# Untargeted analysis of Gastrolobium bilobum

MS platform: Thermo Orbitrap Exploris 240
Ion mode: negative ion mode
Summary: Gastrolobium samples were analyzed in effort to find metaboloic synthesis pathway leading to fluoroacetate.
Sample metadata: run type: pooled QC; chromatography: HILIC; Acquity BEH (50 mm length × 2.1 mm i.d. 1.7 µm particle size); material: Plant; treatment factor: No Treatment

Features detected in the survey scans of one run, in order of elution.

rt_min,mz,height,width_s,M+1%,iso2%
0.11,214.8799,4.0e4,7,-,-
0.11,228.9941,6.4e4,8,-,-
0.11,202.8822,3.7e4,7,-,-
0.12,245.8750,4.7e4,7,-,-
0.12,66.0098,8.2e4,2,-,-
0.12,136.8917,3.2e5,2,-,-
0.12,93.0206,1.1e5,3,-,-
0.12,68.0016,8.3e4,1,-,-
0.12,204.0855,5.6e4,1,-,-
0.14,195.8109,6.4e4,1,-,-
0.14,204.9319,4.0e4,2,-,-
0.14,203.0821,5.0e5,1,-,-
0.14,98.9490,2.3e5,1,-,-
0.14,196.8532,6.2e4,8,-,-
0.14,223.9002,5.5e4,2,-,-
0.14,217.9917,5.2e4,1,-,-
0.14,280.8985,5.2e4,1,-,-
0.14,234.8322,4.3e4,8,-,-
0.14,104.9538,4.0e4,6,-,-
0.14,197.9632,4.8e5,1,-,-
0.14,235.9536,1.5e5,1,-,-
0.14,286.9508,7.7e4,1,-,-
0.14,168.9894,6.7e4,8,-,-
0.14,148.9702,5.4e4,1,-,-
0.14,170.9442,4.5e4,2,-,-
0.14,276.0335,3.6e4,3,-,-
0.15,248.9605,2.7e5,1,-,-
0.15,129.9363,1.9e5,1,-,-
0.15,316.9480,9.6e4,1,-,-
0.15,286.9121,8.3e4,1,-,-
0.15,264.9344,6.7e4,1,-,-
0.15,170.8333,6.6e4,1,-,-
0.15,313.9310,4.6e4,1,-,-
0.15,188.9498,4.6e4,5,-,-
0.15,184.9842,3.9e4,2,-,-
0.15,543.4420,3.3e5,1,-,-
0.15,180.9730,2.1e5,1,-,-
0.15,208.9346,1.9e5,1,-,-
0.15,65.2653,1.9e5,1,-,-
0.15,272.8832,1.5e5,1,-,-
